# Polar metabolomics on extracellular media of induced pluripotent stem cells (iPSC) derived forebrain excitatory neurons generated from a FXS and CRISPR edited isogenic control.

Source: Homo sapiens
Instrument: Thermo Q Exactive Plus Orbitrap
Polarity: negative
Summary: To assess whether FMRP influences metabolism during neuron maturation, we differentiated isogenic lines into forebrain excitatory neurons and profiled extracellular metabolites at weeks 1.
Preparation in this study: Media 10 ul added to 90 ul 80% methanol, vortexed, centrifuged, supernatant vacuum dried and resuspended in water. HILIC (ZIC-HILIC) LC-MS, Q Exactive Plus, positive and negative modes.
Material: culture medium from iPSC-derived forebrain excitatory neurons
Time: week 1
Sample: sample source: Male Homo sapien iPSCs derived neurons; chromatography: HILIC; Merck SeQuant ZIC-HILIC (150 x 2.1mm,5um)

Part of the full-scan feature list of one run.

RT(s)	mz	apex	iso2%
46	307.106	4.5e4	-
46	251.069	4.2e4	-
46	228.100	4.1e4	-
46	254.080	3.9e4	-
46	312.122	3.7e4	-
46	205.109	3.7e4	-
46	229.092	3.7e4	-
46	247.095	3.6e4	-
46	223.083	3.5e4	-
46	238.093	3.5e4	-
46	261.111	3.4e4	-
46	298.106	3.3e4	-
47	121.029	2.4e5	-
47	119.048	8.9e4	-
47	217.084	7.7e4	-
47	149.071	6.4e4	-
47	137.939	5.5e4	-
47	125.054	5.2e4	-
47	178.081	4.2e4	-
49	124.014	7.9e4	-
49	109.051	7.8e4	-
49	141.020	7.8e4	-
49	206.068	7.0e4	-
49	103.029	6.4e4	-
49	163.025	6.1e4	-
49	174.030	5.8e4	-
49	168.077	5.6e4	-
49	127.014	5.5e4	-
49	221.068	5.1e4	-
49	182.056	4.9e4	-
49	144.044	4.8e4	-
49	106.075	4.6e4	-
49	225.053	3.3e4	-
50	181.072	5.0e4	-
50	112.984	5.0e4	-
50	85.039	4.7e4	-
50	207.052	4.2e4	-
50	112.014	3.6e4	-
52	94.037	4.5e4	-
53	106.036	1.3e5	-
53	151.039	5.0e4	-
53	133.991	4.7e4	-
53	167.045	4.5e4	-
53	192.041	4.5e4	-
54	112.998	4.6e4	-
54	185.154	4.4e4	-
56	71.012	4.2e4	-
56	92.974	3.7e4	-
57	110.071	5.2e4	-
57	135.044	4.3e4	-
59	179.093	4.2e4	-
59	188.939	4.0e4	-
59	197.046	3.7e4	-
60	106.036	9.8e4	-
60	192.077	7.0e4	-
60	125.054	5.5e4	-
60	182.056	5.1e4	-
60	160.014	4.5e4	-
60	143.070	4.3e4	-
60	130.929	3.9e4	-
60	205.109	3.8e4	-
60	112.014	3.3e4	-
60	145.039	3.3e4	-
62	126.055	5.1e4	-
62	148.014	3.7e4	-
63	152.038	5.5e4	-
63	122.966	5.3e4	-
63	85.003	3.8e4	-
65	141.020	7.0e4	-
65	139.014	6.9e4	-
65	186.041	5.8e4	-
65	175.098	5.6e4	-
65	151.014	5.4e4	-
65	227.057	3.8e4	-
65	207.052	3.6e4	-
66	117.020	2.6e5	-
66	129.018	1.3e5	-
66	106.044	1.1e5	-
66	106.048	9.9e4	-
66	145.059	6.5e4	-
66	109.051	5.9e4	-
66	216.052	5.7e4	-
66	174.030	5.6e4	-
66	162.041	5.4e4	-
66	103.029	5.2e4	-
66	188.065	4.7e4	-
66	221.068	4.3e4	-
66	99.925	4.1e4	-
66	190.081	3.8e4	-
66	103.998	3.5e4	-
66	185.154	3.5e4	-
68	171.102	5.4e4	-
68	137.939	4.8e4	-
68	94.037	4.4e4	-
68	112.984	3.3e4	-
69	174.086	5.4e4	-
69	139.006	4.6e4	-
71	220.101	4.0e4	-
72	106.036	1.1e5	-
72	76.987	9.8e4	-
72	194.056	5.8e4	-
72	83.032	5.7e4	-
72	85.039	5.6e4	-
72	163.025	5.2e4	-
72	107.031	5.2e4	-
72	171.030	5.0e4	-
72	154.025	4.7e4	-
72	217.109	4.6e4	-
72	188.046	4.0e4	-
72	205.109	3.9e4	-
73	120.032	6.5e4	-
73	204.052	5.2e4	-
73	90.970	4.4e4	-
73	125.054	4.2e4	-
73	144.044	3.6e4	-
76	106.043	1.1e5	-
76	229.092	3.5e4	-
78	95.979	5.2e4	-
78	151.039	4.4e4	-
81	109.003	9.1e4	-
81	168.077	5.3e4	-
81	93.019	4.5e4	-
81	148.014	4.1e4	-
81	123.038	4.1e4	-
81	203.068	3.2e4	-
82	117.020	1.9e5	-
82	149.071	6.9e4	-
82	163.069	6.0e4	-
82	107.060	5.7e4	-
82	107.031	5.3e4	-
82	192.088	4.5e4	-
82	126.055	4.3e4	-
82	145.059	4.2e4	-
82	175.098	4.2e4	-
82	188.046	4.0e4	-
82	108.027	3.8e4	-
82	145.039	3.7e4	-
82	163.050	3.5e4	-
84	192.077	6.8e4	-
84	115.039	5.5e4	-
84	158.081	4.8e4	-
84	103.029	4.6e4	-
84	233.068	4.1e4	-
84	211.081	3.5e4	-
85	135.044	4.1e4	-
85	334.896	3.2e4	-
88	137.940	5.6e4	-
88	112.984	4.6e4	-
89	85.998	4.4e4	-
89	165.018	3.8e4	-
89	185.154	3.3e4	-
91	117.020	2.8e5	-
91	106.036	1.1e5	-
91	217.084	7.5e4	-
91	148.070	7.3e4	-
91	124.059	7.0e4	-
91	188.082	6.8e4	-
91	174.086	6.1e4	-
91	188.046	5.0e4	-
91	173.065	4.6e4	-
91	260.079	3.5e4	-
92	216.052	6.1e4	-
92	255.088	3.4e4	-
94	186.041	6.7e4	-
94	179.093	5.9e4	-
94	147.075	5.9e4	-
94	145.015	4.4e4	-
94	191.118	3.9e4	-
94	188.939	3.2e4	-
95	106.043	1.0e5	-
95	160.087	6.0e4	-
95	93.027	5.2e4	-
95	95.979	4.9e4	-
95	151.039	4.9e4	-
95	220.101	4.4e4	-
95	130.929	4.2e4	-
95	214.092	3.8e4	-
95	173.057	3.6e4	-
95	211.082	3.2e4	-
97	175.025	7.0e4	-
97	124.039	5.9e4	-
97	153.066	5.5e4	-
97	103.029	4.9e4	-
97	125.054	4.3e4	-
97	219.052	3.9e4	-
97	188.065	3.4e4	-
98	204.052	4.2e4	-
98	178.025	3.2e4	-
100	106.043	9.6e4	-
100	215.105	7.6e4	-
100	164.057	6.4e4	-
100	198.041	5.9e4	-
100	171.030	5.6e4	-
100	127.014	5.5e4	-
100	271.131	4.0e4	-
100	108.027	3.5e4	-
100	185.070	3.4e4	-
101	91.012	3.3e4	-
103	76.987	6.8e4	-
103	94.037	5.0e4	-
103	128.071	4.1e4	-
104	172.957	7.2e4	-
104	124.014	6.9e4	-
104	139.061	6.8e4	-
104	194.056	4.6e4	-
104	154.025	4.4e4	-
104	103.998	3.2e4	-
105	122.966	5.2e4	-
105	163.050	5.2e4	-
105	199.098	5.2e4	-
105	206.068	4.8e4	-
105	139.006	4.7e4	-
105	85.003	4.3e4	-
105	188.939	4.0e4	-
105	119.975	3.6e4	-
105	167.045	3.5e4	-
107	121.028	2.5e5	-
107	141.020	6.8e4	-
107	180.041	6.6e4	-
107	151.014	5.9e4	-
107	192.088	4.7e4	-
107	90.970	4.6e4	-
107	160.087	4.5e4	-
107	214.092	4.4e4	-
107	135.044	4.1e4	-
107	96.019	3.3e4	-
110	178.073	7.4e4	-
110	136.998	6.5e4	-
110	171.102	5.8e4	-
111	130.929	4.7e4	-
113	309.174	1.6e5	-
113	163.025	5.1e4	-
113	305.141	4.7e4	-
113	174.086	4.2e4	-
113	353.201	4.1e4	-
114	275.169	6.1e4	-
114	175.098	4.2e4	-
114	350.126	9.2e4	-
116	192.077	6.3e4	-
116	186.041	6.1e4	-
116	79.956	5.7e4	-
116	163.069	5.2e4	-
116	178.025	5.0e4	-
116	134.059	5.0e4	-
116	192.041	4.8e4	-
116	223.028	4.7e4	-
116	154.025	4.7e4	-
116	174.030	4.6e4	-
116	198.041	4.4e4	-
116	168.077	4.2e4	-
116	181.072	4.0e4	-
116	178.081	3.6e4	-
116	313.079	3.2e4	-
117	125.071	5.3e4	-
117	103.029	4.7e4	-
117	84.044	4.7e4	-
117	447.135	3.6e4	-
119	121.028	2.2e5	-
119	249.186	1.2e5	-
119	251.202	6.8e4	-
119	208.062	5.1e4	-
119	164.057	3.9e4	-
119	494.145	3.6e4	-
120	248.080	2.5e5	-
120	225.186	1.8e5	-
120	269.131	1.4e5	-
120	269.212	8.7e4	-
120	353.049	7.4e4	-
120	188.082	6.3e4	-
120	239.201	5.6e4	-
120	145.059	5.0e4	-
120	243.088	4.2e4	-
120	225.077	4.0e4	-
120	241.574	3.9e4	-
120	252.073	3.2e4	-
120	239.060	5.4e4	-
120	223.170	4.0e4	-
121	213.185	1.4e5	-
121	165.091	7.9e4	-
121	220.084	5.6e4	-
121	245.079	4.1e4	-
123	269.140	2.2e5	-
123	241.072	1.4e5	-
123	271.228	7.1e4	-
124	205.092	1.5e5	-
124	367.064	1.4e5	-
125	490.111	2.0e5	-
126	211.133	2.1e5	-
127	104.141	2.7e5	-
127	117.284	2.1e5	-
127	107.037	2.0e5	-
127	117.019	1.9e5	-
127	97.162	1.9e5	-
127	229.084	1.6e5	-
127	263.033	1.6e5	-
127	264.100	9.5e4	-
127	482.108	2.5e5	-
128	253.144	1.6e5	-
128	223.073	1.4e5	-
129	472.140	2.8e5	-
130	174.066	2.3e5	-
130	241.084	2.2e5	-
130	252.100	1.6e5	-
130	679.218	1.7e5	-
131	165.040	1.8e5	-
131	155.107	1.0e5	-
131	221.082	9.5e4	-
132	454.115	2.3e5	-
132	673.225	8.9e4	-
133	99.044	5.8e4	-
133	217.109	4.6e4	-
133	277.018	4.0e4	-
134	121.028	2.1e5	-
134	281.043	6.7e4	-
134	468.214	7.9e4	-
134	680.218	3.9e4	-
136	197.057	6.6e4	-
136	72.008	5.7e4	-
136	569.057	1.3e5	-
136	468.032	1.2e5	-
136	468.203	7.0e4	-
137	163.075	2.9e5	-
137	113.023	7.7e4	-
137	165.091	7.2e4	-
137	351.033	6.8e4	-
137	329.234	6.6e4	-
137	141.091	6.0e4	-
137	279.028	4.9e4	-
138	187.006	8.0e4	-
138	530.102	3.6e4	-
139	456.131	6.8e4	-
139	343.132	3.9e4	-
140	138.030	2.8e5	-
140	152.045	2.6e5	-
140	147.030	2.2e5	-
140	148.062	2.1e5	-
140	191.093	2.0e5	-
140	166.061	2.0e5	-
140	200.057	1.9e5	-
140	139.050	1.9e5	-
140	176.082	1.9e5	-
140	94.029	1.7e5	-
140	440.098	1.7e5	-
140	179.057	1.7e5	-
140	113.034	1.7e5	-
140	127.050	1.6e5	-
140	98.035	1.6e5	-
140	143.035	1.6e5	-
140	79.029	1.5e5	-
140	94.040	1.5e5	-
140	193.072	1.5e5	-
140	115.014	1.4e5	-
140	176.057	1.4e5	-
140	97.003	1.3e5	-
140	218.068	1.3e5	-
140	158.054	1.3e5	-
140	123.030	1.2e5	-
140	117.045	1.2e5	-
140	153.030	1.2e5	-
140	73.016	1.2e5	-
140	154.061	1.1e5	-
140	149.035	1.1e5	-
140	119.035	1.1e5	-
140	160.070	1.1e5	-
140	95.060	1.0e5	-
140	220.084	9.7e4	-
140	147.055	9.6e4	-
140	116.034	9.5e4	-
140	93.044	9.2e4	-
140	84.019	9.0e4	-
140	178.073	8.9e4	-
140	187.081	8.9e4	-
140	151.070	8.4e4	-
140	231.100	8.4e4	-
140	164.057	8.3e4	-
140	100.003	8.2e4	-
140	190.061	8.1e4	-
140	174.041	8.0e4	-
140	126.030	7.9e4	-
140	149.071	7.6e4	-
140	124.014	7.3e4	-
140	155.045	7.0e4	-
140	180.041	6.7e4	-
140	126.019	6.6e4	-
140	112.003	6.0e4	-
140	211.097	6.0e4	-
140	176.093	5.8e4	-
140	110.071	5.6e4	-
140	119.048	5.6e4	-
140	163.112	5.5e4	-
140	179.093	5.4e4	-
140	173.065	5.2e4	-
140	214.092	4.8e4	-
140	204.052	4.8e4	-
140	233.068	3.8e4	-
140	279.100	3.7e4	-
141	188.057	2.2e5	-
141	158.035	2.0e5	-
141	199.062	1.7e5	-
141	115.050	1.6e5	-
